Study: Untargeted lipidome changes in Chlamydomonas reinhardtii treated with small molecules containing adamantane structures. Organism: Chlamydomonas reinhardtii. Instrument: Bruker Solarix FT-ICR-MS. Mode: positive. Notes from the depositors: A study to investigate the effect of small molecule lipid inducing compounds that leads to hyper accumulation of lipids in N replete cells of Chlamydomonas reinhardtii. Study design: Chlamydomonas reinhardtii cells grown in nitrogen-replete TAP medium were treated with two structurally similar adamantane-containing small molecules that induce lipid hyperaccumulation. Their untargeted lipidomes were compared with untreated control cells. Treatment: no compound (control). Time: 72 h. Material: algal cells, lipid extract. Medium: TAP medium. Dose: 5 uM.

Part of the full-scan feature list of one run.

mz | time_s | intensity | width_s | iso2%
736.488 | 1702 | 4.3e7 | 61 | 13
711.563 | 1703 | 2.0e7 | 23 | -
710.536 | 1705 | 4.2e7 | 23 | -
737.563 | 1706 | 5.2e7 | 45 | -
736.528 | 1706 | 5.0e7 | 45 | 16
368.287 | 1706 | 8.8e6 | 30 | -
1032.878 | 1707 | 1.9e7 | 11 | 29
1032.672 | 1707 | 8.8e6 | 13 | 29
1032.835 | 1708 | 1.6e7 | 7 | -
1006.817 | 1708 | 2.5e7 | 13 | -
736.559 | 1709 | 1.0e8 | 43 | -
1006.669 | 1709 | 1.4e7 | 13 | 27
368.293 | 1709 | 1.3e7 | 41 | -
1006.863 | 1710 | 2.9e7 | 12 | 29
1006.765 | 1710 | 1.5e7 | 13 | -
737.579 | 1716 | 2.9e7 | 5 | -
736.544 | 1758 | 1.9e7 | 29 | -
762.583 | 1772 | 1.2e7 | 33 | -
762.541 | 1773 | 1.0e7 | 149 | -
762.494 | 1781 | 9.0e6 | 91 | -
762.583 | 1787 | 1.4e7 | 57 | -
736.568 | 1787 | 1.1e7 | 29 | -
788.848 | 1988 | 1.6e7 | 3 | -
788.848 | 1996 | 1.1e7 | 5 | -
738.610 | 2024 | 9.2e6 | 9 | -
738.502 | 2041 | 1.4e7 | 128 | -
738.582 | 2044 | 2.4e7 | 120 | -
369.283 | 2044 | 8.4e6 | 128 | -
738.610 | 2051 | 1.0e7 | 6 | -
